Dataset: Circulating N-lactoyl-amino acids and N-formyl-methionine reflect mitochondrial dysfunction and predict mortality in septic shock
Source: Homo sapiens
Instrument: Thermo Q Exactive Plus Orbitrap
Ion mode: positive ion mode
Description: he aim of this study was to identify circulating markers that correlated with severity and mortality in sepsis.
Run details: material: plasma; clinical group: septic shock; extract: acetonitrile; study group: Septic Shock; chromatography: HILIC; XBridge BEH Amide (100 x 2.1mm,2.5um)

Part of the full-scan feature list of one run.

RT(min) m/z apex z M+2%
6.16 128.949 7.9e5 - -
6.16 128.960 3.8e5 - -
6.16 226.976 3.7e5 - -
6.16 545.889 2.8e5 - -
6.16 378.921 2.4e5 - -
6.16 792.399 2.1e5 - -
6.16 680.874 1.9e5 - -
6.16 815.857 1.6e5 - -
6.16 534.410 1.5e5 - -
6.16 730.892 1.3e5 - -
6.18 738.916 9.5e5 - -
6.18 668.893 8.4e5 - -
6.18 128.949 8.4e5 - -
6.18 656.913 8.1e5 - -
6.18 350.984 7.4e5 - -
6.18 786.954 7.1e5 - -
6.18 715.457 7.0e5 - -
6.18 551.450 6.8e5 2 -
6.18 510.449 6.8e5 - -
6.18 574.910 6.6e5 - -
6.18 592.452 6.3e5 - -
6.18 728.914 5.8e5 - -
6.18 187.007 5.1e5 - -
6.18 742.967 5.0e5 - -
6.18 768.438 4.8e5 2 -
6.18 104.957 4.6e5 - -
6.18 251.952 4.6e5 - -
6.18 686.435 4.4e5 - -
6.18 850.441 3.5e5 - -
6.18 294.938 3.2e5 - -
6.18 169.980 2.9e5 - -
6.18 780.419 2.6e5 - -
6.18 706.932 2.4e5 - -
6.18 996.905 2.3e5 - -
6.18 123.003 2.0e5 - -
6.18 128.905 1.9e5 - -
6.18 144.982 1.5e5 - -
6.18 974.923 1.4e5 - -
6.18 145.988 1.3e5 - -
6.20 972.944 9.1e5 1 -
6.20 703.475 8.5e5 - -
6.20 813.998 8.1e5 2 -
6.20 960.964 5.8e5 2 -
6.20 602.922 5.6e5 - -
6.20 809.440 5.2e5 2 -
6.20 867.481 5.2e5 - -
6.20 268.970 5.2e5 - -
6.20 727.436 4.8e5 - -
6.20 646.912 4.7e5 - -
6.20 943.924 4.3e5 2 -
6.20 292.942 4.0e5 - -
6.20 950.960 3.9e5 - -
6.20 105.000 3.8e5 - -
6.20 879.463 3.6e5 - -
6.20 105.006 3.6e5 - -
6.20 564.909 3.3e5 - -
6.20 87.218 3.2e5 - -
6.20 186.979 2.7e5 - -
6.20 973.445 2.4e5 2 -
6.20 360.946 2.3e5 - -
6.20 572.961 2.3e5 - -
6.20 186.909 2.2e5 - -
6.20 575.412 2.2e5 - -
6.20 268.962 1.9e5 - -
6.20 788.934 1.5e5 - -
6.20 870.937 1.5e5 - -
6.22 580.471 1.2e6 2 -
6.22 650.494 1.1e6 2 -
6.22 609.493 1.1e6 - -
6.22 674.455 7.3e5 2 -
6.22 691.495 7.1e5 - -
6.22 269.144 4.3e5 - -
6.22 884.021 3.5e5 - -
6.22 469.447 3.1e5 - -
6.22 187.080 2.8e5 - -
6.22 698.416 2.5e5 - -
6.22 824.969 2.1e5 - -
6.22 546.954 1.5e5 - -
6.22 434.984 1.3e5 - -
6.22 128.969 1.2e5 - -
6.24 621.473 1.2e6 - -
6.24 772.996 1.1e6 2 -
6.24 867.984 1.1e6 - -
6.24 849.940 1.0e6 - -
6.24 744.477 9.9e5 - -
6.24 907.983 9.0e5 - -
6.24 660.964 8.9e5 - -
6.24 228.022 8.3e5 - -
6.24 681.018 8.2e5 - -
6.24 75.444 7.8e5 - -
6.24 931.943 7.8e5 2 -
6.24 855.000 7.6e5 2 -
6.24 896.000 7.3e5 - -
6.24 919.962 7.3e5 2 -
6.24 756.458 6.9e5 - -
6.24 633.454 6.8e5 2 -
6.24 861.921 6.7e5 - -
6.24 351.024 6.6e5 - -
6.24 270.977 6.5e5 - -
6.24 902.922 5.8e5 2 -
6.24 826.480 5.3e5 - -
6.24 802.018 5.3e5 2 -
6.24 720.014 5.2e5 2 -
6.24 989.984 5.1e5 - -
6.24 522.430 5.1e5 - -
6.24 78.107 4.9e5 - -
6.24 797.459 4.9e5 - -
6.24 638.011 4.9e5 - -
6.24 645.434 4.7e5 - -
6.24 272.006 4.1e5 - -
6.24 563.430 4.0e5 - -
6.24 684.924 3.8e5 - -
6.24 439.925 3.5e5 - -
6.24 908.483 3.5e5 - -
6.24 187.010 3.3e5 - -
6.24 212.972 2.9e5 - -
6.24 694.986 2.8e5 - -
6.24 664.997 2.8e5 - -
6.24 868.956 2.6e5 - -
6.24 518.015 2.6e5 - -
6.24 93.667 2.4e5 - -
6.24 606.955 2.4e5 - -
6.24 761.518 2.2e5 - -
6.24 766.928 2.2e5 - -
6.24 308.990 2.2e5 - -
6.24 524.952 2.2e5 - -
6.24 623.953 2.1e5 - -
6.24 71.657 1.8e5 - -
6.24 481.915 1.8e5 - -
6.24 96.329 1.5e5 - -
6.24 80.769 1.3e5 - -
6.24 952.940 1.3e5 - -
6.24 787.958 1.3e5 - -
6.26 832.899 9.9e5 1 -
6.26 750.896 8.6e5 - -
6.26 704.953 8.1e5 - -
6.26 820.919 7.1e5 - -
6.26 518.966 6.6e5 - -
6.26 615.912 6.5e5 - -
6.26 838.461 5.4e5 2 -
6.26 984.926 4.7e5 - -
6.26 955.903 3.7e5 - -
6.26 278.943 3.6e5 - -
6.26 604.433 3.4e5 - -
6.26 810.916 3.3e5 - -
6.26 862.422 3.3e5 - -
6.26 451.905 2.8e5 - -
6.26 269.986 1.7e5 - -
6.27 438.916 7.6e5 - -
6.27 422.884 4.6e5 - -
6.27 400.903 2.4e5 - -
6.29 503.008 9.3e5 - -
6.29 225.034 8.9e5 - -
6.29 441.034 8.1e5 - -
6.29 356.913 4.8e5 - -
6.29 585.011 4.0e5 - -
6.29 318.900 3.8e5 - -
6.29 340.882 3.3e5 - -
6.29 296.918 2.6e5 - -
6.29 208.938 1.5e5 - -
6.31 464.995 1.2e6 - -
6.31 486.977 8.2e5 - -
6.31 443.013 7.5e5 1 13
6.31 244.079 5.9e5 - -
6.31 539.094 2.9e5 - -
6.31 779.028 2.0e5 - -
6.31 78.956 1.5e5 - -
6.31 466.993 1.4e5 - -
6.33 169.058 1.1e6 - -
6.33 651.108 1.1e6 1 34
6.33 673.090 8.4e5 1 41
6.33 695.072 7.1e5 1 36
6.33 717.054 4.8e5 1 40
6.33 739.036 3.6e5 1 40
6.33 161.092 2.0e5 - -
6.33 209.073 2.0e5 - -
6.33 396.987 1.3e5 - -
6.33 95.060 1.1e5 - -
6.33 173.128 9.8e4 - -
6.33 200.176 9.8e4 - -
6.33 251.100 9.1e4 - -
6.33 367.991 7.2e4 - -
6.35 381.079 1.2e6 1 6
6.35 629.127 1.0e6 1 35
6.35 205.068 1.0e6 1 -
6.35 288.119 4.9e5 - -
6.35 383.095 4.1e5 1 -
6.35 217.155 4.1e5 - -
6.35 86.096 3.6e5 - -
6.35 176.103 3.6e5 - -
6.35 165.051 3.2e5 - -
6.35 353.023 2.7e5 - -
6.35 222.079 2.5e5 - -
6.35 274.103 2.3e5 - -
6.35 375.005 2.1e5 - -
6.35 159.113 1.9e5 - -
6.35 262.081 1.7e5 - -
6.35 155.043 1.6e5 - -
6.35 227.064 1.5e5 - -
6.35 211.058 1.3e5 - -
6.35 228.097 1.2e5 - -
6.35 183.086 1.2e5 - -
6.35 148.097 1.2e5 - -
6.35 261.144 1.2e5 - -
6.35 278.124 1.1e5 - -
6.35 379.150 1.1e5 - -
6.35 239.137 1.0e5 - -
6.35 241.129 1.0e5 - -
6.35 166.107 9.6e4 - -
6.35 157.074 9.6e4 - -
6.35 260.074 9.5e4 - -
6.35 203.103 9.3e4 - -
6.35 78.765 8.8e4 - -
6.35 331.111 8.6e4 - -
6.35 325.113 8.1e4 - -
6.35 211.069 7.5e4 - -
6.35 145.050 7.3e4 - -
6.35 251.111 7.3e4 - -
6.35 152.032 7.3e4 - -
6.35 202.068 7.2e4 - -
6.35 299.135 6.9e4 - -
6.35 227.139 6.4e4 - -
6.35 824.018 6.2e4 - -
6.35 192.123 6.1e4 - -
6.35 124.024 5.9e4 - -
6.35 87.055 5.9e4 - -
6.37 447.107 8.3e5 1 -
6.37 376.142 6.6e5 - -
6.37 469.089 3.6e5 1 -
6.37 359.124 1.4e5 - -
6.37 264.090 1.3e5 - -
6.37 206.114 1.2e5 - -
6.37 491.071 8.9e4 - -
6.37 130.086 7.8e4 - -
6.37 185.032 7.6e4 - -
6.37 263.056 6.3e4 - -
6.37 97.076 5.9e4 - -
6.37 177.066 5.8e4 - -
6.39 178.107 2.3e5 - -
6.39 146.118 1.5e5 - -
6.39 263.124 1.4e5 - -
6.39 207.059 1.2e5 - -
6.39 223.054 1.1e5 - -
6.39 255.134 8.5e4 - -
6.39 375.115 6.5e4 - -
6.39 593.216 6.0e4 - -
6.41 171.169 1.1e6 - -
6.41 102.091 8.4e5 - -
6.41 162.112 2.7e5 - -
6.41 392.116 1.6e5 - -
6.41 194.033 1.6e5 - -
6.41 229.154 1.3e5 - -
6.41 395.117 8.1e4 - -
6.41 266.123 7.1e4 - -
6.41 190.119 6.2e4 - -
6.43 304.150 4.1e5 1 -
6.43 257.074 3.1e5 - -
6.43 232.129 1.7e5 - -
6.43 286.151 1.6e5 - -
6.43 213.048 1.3e5 - -
6.43 229.129 1.2e5 - -
6.43 279.056 1.2e5 - -
6.43 257.062 1.1e5 - -
6.43 246.079 8.7e4 - -
6.43 430.161 7.4e4 - -
6.43 326.132 7.3e4 - -
6.43 108.056 7.1e4 - -
6.43 285.119 7.0e4 - -
6.43 129.139 6.8e4 - -
6.45 349.110 4.0e5 1 -
6.45 191.066 4.0e5 - -
6.45 360.150 3.0e5 - -
6.45 365.085 1.2e5 - -
6.45 138.055 9.9e4 - -
6.45 250.892 9.2e4 - -
6.45 399.127 8.0e4 - -
6.45 301.038 6.2e4 - -
6.47 527.158 1.1e5 - -
6.47 281.122 1.0e5 - -
6.50 259.140 1.2e5 - -
6.52 298.052 1.1e6 1 7
6.52 372.190 1.1e6 - -
6.52 365.203 9.4e5 1 -
6.52 84.044 6.9e5 1 -
6.52 205.118 4.1e5 - -
6.52 270.101 3.3e5 - -
6.52 102.055 3.2e5 - -
6.52 371.223 2.9e5 - -
6.52 346.020 2.9e5 - -
6.52 320.034 2.3e5 - -
6.52 125.071 1.8e5 - -
6.52 176.067 1.6e5 - -
6.52 371.187 1.5e5 - -
6.52 76.076 1.3e5 - -
6.52 145.097 1.3e5 - -
6.52 274.103 1.3e5 - -
6.52 228.098 1.3e5 - -
6.52 109.060 1.2e5 - -
6.52 286.916 1.2e5 - -
6.52 337.153 1.1e5 - -
6.52 175.082 1.0e5 - -
6.52 245.113 9.4e4 - -
6.52 90.055 9.3e4 - -
6.52 256.300 9.3e4 - -
6.52 133.061 8.5e4 - -
6.52 388.854 7.1e4 - -
6.54 191.103 5.7e5 1 -
6.54 148.060 3.1e5 - -
6.54 75.055 2.7e5 - -
6.54 217.082 2.1e5 - -
6.54 456.998 1.6e5 1 -
6.54 236.090 1.5e5 - -
6.54 203.103 1.1e5 - -
6.54 375.187 1.0e5 - -
6.54 166.916 9.6e4 - -
6.54 123.055 8.7e4 - -
6.54 172.172 7.6e4 - -
6.54 213.087 6.9e4 - -
6.54 259.092 6.5e4 - -
6.54 497.095 6.4e4 - -
6.56 132.066 7.3e5 - -
6.56 382.837 7.1e5 - -
6.56 137.983 3.5e5 - -
6.56 274.092 3.4e5 1 -
6.56 183.965 3.2e5 - -
6.56 247.092 3.0e5 - -
6.56 292.103 2.8e5 - -
6.56 278.862 2.6e5 - -
6.56 241.070 2.6e5 - -
6.56 502.786 2.5e5 - -
6.56 435.016 2.1e5 - -
6.56 307.113 2.0e5 - -
6.56 264.884 1.8e5 - -
6.56 158.912 1.8e5 - -
6.56 656.200 1.7e5 1 -
6.56 257.932 1.6e5 - -
6.56 144.934 1.6e5 - -
6.56 86.060 1.6e5 - -
6.56 292.114 1.6e5 - -
6.56 240.906 1.5e5 - -
6.56 454.155 1.4e5 - -
6.56 398.811 1.3e5 - -
6.56 133.028 1.2e5 - -
6.56 238.092 1.1e5 - -
6.56 141.066 1.1e5 - -
6.56 97.040 1.0e5 - -
6.56 622.735 9.8e4 - -
6.56 413.034 9.7e4 - -
6.56 345.129 9.6e4 - -
6.56 153.158 8.6e4 - -
6.56 384.832 8.4e4 - -
6.56 192.050 7.7e4 - -
6.56 106.050 7.6e4 - -
6.56 518.760 7.5e4 - -
6.56 742.684 6.8e4 - -
6.56 764.667 6.1e4 - -
6.58 284.870 5.8e5 - -
6.58 172.072 5.1e5 1 -
6.58 297.108 2.6e5 - -
6.58 231.098 2.4e5 - -
6.58 135.096 2.3e5 - -
6.58 171.076 2.2e5 - -
6.58 132.077 2.2e5 - -
6.58 310.113 1.6e5 - -
6.58 70.065 1.3e5 - -
6.58 309.129 1.3e5 - -
6.58 374.129 1.3e5 - -
6.58 128.071 9.1e4 - -
6.58 214.032 8.7e4 - -
6.58 149.056 8.4e4 - -
6.58 300.844 7.5e4 - -
6.58 576.947 5.9e4 - -
6.58 644.717 5.8e4 - -
6.60 306.852 3.0e5 - -
6.60 246.923 2.8e5 - -
6.60 204.913 2.3e5 - -
6.60 180.894 2.0e5 - -
6.60 426.801 1.3e5 - -
6.60 84.081 1.2e5 - -
6.60 115.050 6.8e4 - -
6.60 379.084 6.1e4 - -
6.62 110.071 1.1e6 - -
6.62 122.081 6.7e5 1 -
6.62 180.088 5.4e5 - -
6.62 124.087 4.4e5 - -
6.62 162.076 3.1e5 - -
6.62 233.113 2.5e5 - -
6.62 286.140 2.4e5 - -
6.62 205.068 2.1e5 - -
6.62 247.129 1.8e5 - -
6.62 244.129 1.6e5 - -
6.62 168.946 1.2e5 - -
6.64 351.159 7.1e5 - -
6.64 365.174 3.1e5 - -
6.64 318.129 2.7e5 - -
6.64 74.096 2.6e5 - -
6.64 157.061 2.4e5 - -
6.64 302.135 1.9e5 - -
6.64 407.213 1.8e5 - -
6.64 93.065 1.5e5 - -
